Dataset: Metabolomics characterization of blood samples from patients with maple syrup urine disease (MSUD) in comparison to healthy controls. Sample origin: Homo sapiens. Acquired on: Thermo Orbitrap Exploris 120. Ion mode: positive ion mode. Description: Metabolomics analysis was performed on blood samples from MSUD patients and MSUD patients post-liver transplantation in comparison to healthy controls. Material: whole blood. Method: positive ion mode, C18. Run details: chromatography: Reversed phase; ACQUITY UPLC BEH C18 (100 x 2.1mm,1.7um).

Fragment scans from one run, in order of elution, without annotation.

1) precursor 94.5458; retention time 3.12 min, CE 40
53.0192(1)|62.0243(46)|63.0230(7)|67.0547(3)|71.0295(100)|72.0282(17)|78.0373(1)|80.0346(4)|82.0141(8)|83.0145(1)|84.0114(1)

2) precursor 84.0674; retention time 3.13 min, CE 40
53.0026(2)|54.0178(1)|55.0548(2)|56.0499(5)|56.0579(3)|56.9652(2)|63.0230(42)|67.0544(1)|71.0295(1)|72.0283(100)|79.0356(2)|81.0330(3)

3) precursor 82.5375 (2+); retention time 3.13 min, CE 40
50.5164(2)|53.0191(2)|55.0547(13)|62.0243(56)|62.5249(9)|63.0230(7)|71.0295(100)|71.5302(18)|72.0282(15)|78.0375(2)|80.0348(3)|82.5373(1)|100.0245(11)|101.0254(1)|102.0218(1)|118.0348(1)

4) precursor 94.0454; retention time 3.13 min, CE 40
53.0189(2)|62.0243(51)|63.0229(7)|67.0545(2)|71.0295(100)|72.0282(15)|78.0372(2)|80.0349(3)|82.0141(9)|83.0151(1)|84.0116(1)

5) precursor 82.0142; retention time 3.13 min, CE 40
53.0191(2)|55.0548(9)|56.9655(1)|62.0243(56)|71.0295(100)|78.0376(1)|80.0348(3)|82.0141(14)

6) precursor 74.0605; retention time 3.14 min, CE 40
56.0499(3)|56.9651(2)|57.0341(3)|58.0291(2)|62.0243(32)|62.5249(5)|63.0231(3)|71.0296(83)|71.5301(16)|72.0283(18)|74.0604(100)

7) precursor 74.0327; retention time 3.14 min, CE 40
56.0501(4)|56.0582(2)|57.0340(4)|58.0294(1)|62.0243(39)|62.5250(7)|63.0229(6)|71.0295(100)|71.5302(17)|72.0281(13)

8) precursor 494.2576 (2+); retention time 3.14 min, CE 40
69.0707(16)|70.0655(70)|72.0813(14)|84.0452(19)|84.0809(37)|86.0967(100)|91.0547(6)|91.0815(5)|102.0554(11)|110.0717(28)|129.1018(35)|136.0762(29)|151.8804(5)|156.0759(6)|168.5672(6)|291.0575(6)|440.2709(9)|490.7926(10)|591.6239(7)|620.6398(19)|620.9775(12)|621.3135(6)

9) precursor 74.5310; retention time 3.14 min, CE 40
56.0499(17)|56.0574(7)|56.9654(9)|57.0340(27)|58.0293(12)|62.5251(32)|63.0233(28)|71.0295(11)|71.5302(100)|72.0282(89)

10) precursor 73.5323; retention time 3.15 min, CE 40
50.5167(3)|55.0548(22)|56.0501(5)|57.0340(3)|61.0110(8)|62.0243(42)|62.5248(6)|62.9899(3)|63.0230(5)|71.0295(100)|71.5303(15)|72.0281(14)

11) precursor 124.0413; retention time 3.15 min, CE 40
81.0537(15)|83.0151(44)|84.0111(24)|91.0046(12)|96.0436(19)|100.0239(19)|101.0102(12)|101.0254(50)|102.0225(53)|106.0731(51)|107.0803(34)|124.0392(100)

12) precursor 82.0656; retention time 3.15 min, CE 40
53.0191(1)|55.0548(10)|62.0243(48)|71.0295(100)|78.0370(2)|80.0348(3)

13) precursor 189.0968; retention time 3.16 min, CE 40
58.9954(2)|68.9826(52)|69.0704(2)|69.9834(6)|86.0964(2)|86.9930(100)|87.9937(12)|88.9903(2)|101.0420(4)|105.0034(75)|106.0046(9)|107.0010(2)|119.0681(2)|123.0137(4)|129.0199(2)|129.0394(4)|146.0592(1)|147.0488(33)|148.0516(7)|149.0467(1)|165.0604(5)|173.0625(2)

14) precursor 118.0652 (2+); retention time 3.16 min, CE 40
55.0545(5)|58.0655(10)|58.9538(7)|59.0735(14)|72.0813(24)|80.1677(2)|91.0544(81)|99.9798(3)|118.0647(100)|136.0009(2)|216.8010(3)

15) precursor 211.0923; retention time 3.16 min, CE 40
68.9828(55)|70.0657(59)|82.0136(20)|86.9932(75)|102.9266(15)|105.0047(35)|110.0088(29)|128.0186(100)|147.0501(42)|170.0646(20)|182.9588(15)

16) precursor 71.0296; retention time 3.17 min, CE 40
53.0028(4)|55.0548(42)|57.0579(10)|62.0242(31)|63.0230(4)|71.0296(100)

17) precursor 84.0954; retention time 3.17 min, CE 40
53.0028(3)|55.0548(1)|56.0498(5)|56.0582(4)|56.9654(2)|57.0706(1)|63.0229(38)|67.0547(1)|71.0298(2)|72.0282(100)|79.0359(1)|81.0337(5)

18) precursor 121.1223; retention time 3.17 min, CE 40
65.0391(46)|79.0547(52)|91.0548(55)|93.0704(100)|95.0494(45)|103.0547(43)|104.0573(64)|107.0264(46)

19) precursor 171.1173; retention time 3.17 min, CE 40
68.9827(29)|69.9834(65)|70.9800(59)|83.0152(20)|84.0117(15)|86.9930(47)|87.9939(100)|88.9903(92)|101.0257(14)|102.0220(15)|105.0035(35)|106.0043(79)|107.0008(74)|111.0098(21)|112.0063(20)|124.1057(15)|125.1121(100)|128.0193(12)|129.0202(58)|130.0168(55)|148.0521(26)|149.0474(20)

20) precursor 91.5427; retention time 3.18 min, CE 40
56.9653(7)|62.0240(6)|65.0389(30)|66.0219(7)|71.0293(23)|72.0286(5)|72.9373(9)|73.0472(100)|74.0471(5)|80.0360(5)|82.0140(33)

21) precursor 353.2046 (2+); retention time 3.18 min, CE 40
69.0704(18)|70.0655(27)|86.0968(93)|87.0551(7)|96.0814(8)|110.0729(10)|114.0921(12)|115.0866(14)|120.0807(100)|121.0841(9)|166.0857(40)|172.1081(9)|177.1029(8)|206.1202(7)|223.1090(16)|224.1270(14)|227.1740(7)|330.2050(12)|336.2292(41)|342.2112(7)|353.2053(61)|483.2964(8)

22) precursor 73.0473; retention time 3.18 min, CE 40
55.0184(2)|55.0548(26)|56.0499(4)|56.0583(2)|57.0342(1)|61.0110(8)|62.0243(36)|62.5248(6)|62.9900(2)|71.0295(100)|71.5301(13)|73.0473(34)

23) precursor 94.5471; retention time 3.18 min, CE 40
53.0194(1)|62.0243(49)|63.0230(8)|67.0547(2)|71.0295(100)|72.0282(18)|78.0375(1)|80.0348(3)|82.0141(9)|83.0150(1)|84.0116(2)

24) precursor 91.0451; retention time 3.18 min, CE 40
56.9653(53)|65.0391(23)|70.0127(5)|70.9977(5)|71.0294(21)|72.0281(5)|72.9369(8)|73.0472(100)|74.0473(6)|80.0352(7)|80.0880(4)|82.0139(25)

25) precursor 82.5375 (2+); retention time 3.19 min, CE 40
50.5164(1)|53.0192(1)|55.0548(12)|62.0243(50)|62.5250(8)|63.0230(6)|71.0295(100)|71.5302(18)|72.0282(13)|73.5323(1)|78.0375(1)|80.0347(4)|82.5375(2)|100.0245(11)|101.0255(2)|102.0222(1)|118.0348(1)

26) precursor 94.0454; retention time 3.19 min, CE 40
53.0189(2)|62.0243(50)|63.0229(6)|67.0544(1)|71.0295(100)|72.0282(15)|78.0372(1)|80.0349(4)|82.0140(9)|83.0148(1)|84.0119(1)

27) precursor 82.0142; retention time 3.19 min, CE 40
53.0189(2)|55.0548(9)|56.9653(1)|62.0243(55)|71.0295(100)|78.0372(1)|80.0348(4)|82.0141(15)

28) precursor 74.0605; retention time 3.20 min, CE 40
53.0192(1)|56.0500(4)|56.9654(2)|57.0340(3)|58.0296(1)|62.0243(39)|62.5251(5)|63.0229(5)|71.0295(97)|71.5302(16)|72.0282(14)|74.0604(100)

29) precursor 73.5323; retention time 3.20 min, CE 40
53.0190(1)|55.0548(22)|56.0501(4)|56.0581(1)|57.0338(2)|58.0418(1)|61.0109(7)|62.0243(43)|62.5249(5)|62.9901(3)|63.0231(4)|71.0033(1)|71.0295(100)|71.5302(21)|72.0284(11)

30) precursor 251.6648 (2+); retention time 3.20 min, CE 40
56.0505(9)|84.0450(9)|84.0811(74)|86.0967(100)|98.9842(31)|101.1063(7)|117.0696(10)|120.0571(64)|120.0768(8)|129.1018(63)|152.0466(41)|163.0757(17)|180.9619(8)|190.9455(10)|208.9547(68)|209.9562(23)|210.9524(25)|251.6651(8)|261.1454(7)|324.9299(6)|389.2403(28)|390.2455(8)

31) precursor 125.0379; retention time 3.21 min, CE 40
82.0141(7)|84.0112(20)|84.9600(100)|102.0217(26)|106.0736(27)|107.0796(23)|108.0443(12)

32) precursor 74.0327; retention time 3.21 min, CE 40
50.5170(1)|56.0500(4)|56.9654(2)|57.0340(4)|62.0243(37)|62.5250(7)|63.0229(6)|71.0295(100)|71.5302(20)|72.0282(13)

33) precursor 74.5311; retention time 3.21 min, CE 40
56.0499(21)|56.9654(7)|57.0339(30)|58.0293(7)|62.5249(40)|63.0231(32)|71.0294(12)|71.5301(93)|72.0282(100)|72.5296(6)

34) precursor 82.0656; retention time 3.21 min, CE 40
53.0191(1)|55.0547(9)|62.0243(50)|71.0295(100)|78.0371(2)|80.0347(4)

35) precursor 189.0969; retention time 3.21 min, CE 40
58.9954(8)|67.0546(2)|68.9826(52)|69.0701(4)|69.9832(7)|86.0968(7)|86.9930(100)|87.9938(11)|88.9902(2)|101.0418(9)|105.0033(78)|106.0043(10)|119.0681(2)|123.0135(6)|129.0199(2)|129.0383(5)|130.0161(2)|144.0826(2)|147.0491(34)|148.0516(6)|165.0605(7)|173.0634(5)

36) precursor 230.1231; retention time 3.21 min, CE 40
68.9828(78)|70.0655(32)|84.9594(28)|86.0971(33)|86.9931(100)|100.0231(26)|105.0033(67)|110.0093(35)|128.0189(39)|147.0499(99)|214.7876(38)|214.8293(40)

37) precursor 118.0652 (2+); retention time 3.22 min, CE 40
55.0548(4)|58.0656(16)|58.9539(8)|58.9986(4)|59.0735(17)|70.6641(3)|72.0811(24)|80.0980(4)|91.0546(100)|99.9796(4)|118.0652(92)|141.2622(3)

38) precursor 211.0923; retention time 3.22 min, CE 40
68.9830(54)|70.0658(50)|82.0139(19)|86.9934(75)|100.0249(16)|105.0038(49)|110.0090(45)|128.0186(100)|129.0215(20)|147.0504(64)|165.0605(25)|167.1985(16)|182.9590(24)

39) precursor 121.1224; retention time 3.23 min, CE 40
65.0392(100)|79.0547(47)|91.0543(46)|93.0700(81)|95.0497(46)|98.0218(59)|102.0308(42)|103.0541(74)|104.0583(58)|105.0700(63)|107.0731(54)

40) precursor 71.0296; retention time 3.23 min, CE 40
53.0029(4)|55.0548(41)|57.0580(14)|58.7616(3)|59.8740(3)|62.0243(34)|62.5249(4)|71.0296(100)

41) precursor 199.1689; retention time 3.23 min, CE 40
69.0702(2)|91.0545(1)|118.0651(10)|119.0729(9)|141.0100(1)|154.0415(100)

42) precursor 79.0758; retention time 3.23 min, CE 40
51.0237(10)|53.0027(26)|53.0391(100)|56.9652(17)|61.0111(19)|63.9981(44)|77.0391(10)

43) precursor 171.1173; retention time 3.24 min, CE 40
68.9825(27)|69.9834(66)|70.9801(57)|83.0153(17)|84.0114(18)|86.9930(42)|87.9938(100)|88.9903(88)|101.0255(16)|102.0220(13)|105.0032(32)|106.0043(75)|107.0007(69)|111.0101(23)|112.0061(19)|124.1054(15)|125.1120(88)|128.0191(11)|129.0203(59)|130.0167(49)|148.0509(20)|149.0475(17)

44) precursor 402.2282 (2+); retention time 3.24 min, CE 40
69.7055(7)|70.0657(24)|72.0811(68)|82.0652(6)|84.0808(34)|86.0965(16)|88.0397(12)|125.4219(6)|127.0865(14)|129.1015(7)|142.0870(18)|143.6705(6)|159.1128(23)|187.1072(100)|215.1013(18)|215.1440(6)|531.6166(8)|589.3535(15)

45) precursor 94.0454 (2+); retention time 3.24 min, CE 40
50.5163(2)|53.0190(2)|62.0243(50)|62.5250(9)|63.0230(7)|67.0544(1)|71.0295(100)|71.5302(19)|72.0282(13)|73.5321(1)|78.0370(1)|80.0346(3)|82.0141(10)|82.5378(2)|83.0153(1)|100.0243(8)|101.0256(1)

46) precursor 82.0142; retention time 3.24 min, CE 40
53.0191(2)|55.0548(10)|56.9651(1)|62.0243(56)|71.0295(100)|78.0374(1)|80.0346(3)|82.0141(15)

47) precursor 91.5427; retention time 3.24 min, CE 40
56.9651(5)|62.0242(9)|65.0387(28)|71.0291(22)|72.9375(9)|73.0472(100)|80.0353(7)|82.0141(33)

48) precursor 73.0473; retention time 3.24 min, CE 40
50.5170(2)|55.0183(2)|55.0547(27)|56.0501(4)|56.0582(2)|57.0338(1)|58.0420(1)|61.0108(6)|62.0243(40)|62.5255(5)|62.9903(2)|66.7898(1)|71.0295(100)|71.5303(14)|73.0472(32)

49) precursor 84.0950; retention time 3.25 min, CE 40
53.0027(3)|55.0544(1)|56.0497(4)|56.0580(3)|56.9649(2)|63.0229(40)|67.0542(1)|71.0295(2)|71.9522(1)|72.0282(100)|79.0358(1)|81.0334(4)

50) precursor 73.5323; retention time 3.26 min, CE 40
55.0184(2)|55.0548(19)|56.0501(4)|56.0579(2)|57.0340(2)|61.0109(7)|62.0243(37)|62.5250(6)|63.0230(3)|71.0295(100)|71.5302(16)|72.0282(10)

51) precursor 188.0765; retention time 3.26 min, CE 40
68.9826(52)|78.9607(1)|82.0139(2)|86.9930(100)|87.9942(2)|100.0247(3)|105.0034(77)|106.0050(3)|110.0092(4)|118.0650(17)|123.0130(5)|128.0193(12)|129.0209(2)|129.0401(6)|142.0654(3)|143.0728(3)|144.0802(7)|146.0314(4)|146.0596(34)|147.0496(40)|165.0608(7)|170.0613(4)

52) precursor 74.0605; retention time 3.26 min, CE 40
50.3564(1)|50.5168(2)|53.0192(2)|56.0500(3)|56.9347(1)|56.9649(1)|57.0340(4)|58.0292(1)|62.0243(35)|62.5250(6)|63.0230(5)|66.2711(1)|71.0295(78)|71.5301(15)|72.0281(11)|74.0604(100)

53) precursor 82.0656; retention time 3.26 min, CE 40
53.0190(1)|55.0548(10)|56.9654(1)|62.0243(49)|71.0295(100)|78.0373(1)|80.0347(3)

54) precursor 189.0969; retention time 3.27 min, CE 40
58.9951(2)|68.9825(55)|69.0700(1)|69.9835(7)|86.0966(3)|86.9930(100)|87.9938(13)|101.0416(2)|105.0033(74)|106.0043(9)|119.0680(2)|123.0139(7)|129.0203(2)|129.0395(4)|130.0169(2)|147.0240(1)|147.0494(35)|148.0516(6)|149.0475(2)|165.0610(7)|166.9945(1)|173.0630(2)

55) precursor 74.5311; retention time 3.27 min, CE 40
56.0500(23)|56.0587(6)|56.9656(10)|57.0341(27)|62.5251(25)|63.0231(41)|71.0295(12)|71.5300(88)|72.0282(100)

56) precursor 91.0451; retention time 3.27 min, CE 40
56.9653(42)|62.0239(7)|65.0392(19)|66.0214(6)|71.0295(17)|72.9373(12)|73.0472(100)|79.0182(9)|80.0363(4)|82.0140(33)|84.0113(5)

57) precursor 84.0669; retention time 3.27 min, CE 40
53.0029(3)|55.0548(2)|56.0504(5)|56.0585(3)|56.9656(2)|57.0707(1)|63.0230(41)|67.0549(2)|71.0297(1)|72.0283(100)|81.0339(5)

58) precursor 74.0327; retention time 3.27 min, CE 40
52.7671(1)|56.0501(4)|56.0580(2)|57.0341(3)|58.0297(1)|62.0243(37)|62.5247(6)|63.0234(4)|71.0296(100)|71.5301(17)|72.0282(13)

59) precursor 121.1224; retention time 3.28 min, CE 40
65.0387(72)|91.0555(50)|93.0333(46)|93.0697(87)|95.0489(47)|98.0223(55)|104.0584(100)|107.0724(47)

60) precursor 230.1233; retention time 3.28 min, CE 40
68.9827(68)|70.0648(32)|84.9601(27)|86.9931(96)|105.0030(63)|128.0192(34)|147.0500(100)|170.0660(24)|190.9890(36)

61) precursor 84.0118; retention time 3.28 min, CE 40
53.0030(3)|55.0547(3)|56.0499(5)|56.0583(3)|56.9650(1)|63.0230(45)|71.0296(2)|71.9524(1)|72.0282(100)|81.0336(4)|84.0114(10)

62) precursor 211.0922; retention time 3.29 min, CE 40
68.9827(46)|70.0656(29)|82.0147(24)|86.9933(53)|105.0040(41)|110.0087(30)|128.0195(100)|147.0505(47)|151.0353(11)|152.8644(12)|170.0668(16)|177.0864(11)

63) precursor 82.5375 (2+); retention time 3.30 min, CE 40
50.5164(1)|53.0192(1)|55.0548(11)|62.0243(51)|62.5249(8)|63.0229(7)|71.0295(100)|71.5302(19)|72.0282(15)|73.5324(1)|78.0371(1)|80.0348(3)|82.5375(2)|100.0245(12)|101.0254(2)|102.0214(1)|118.0359(1)
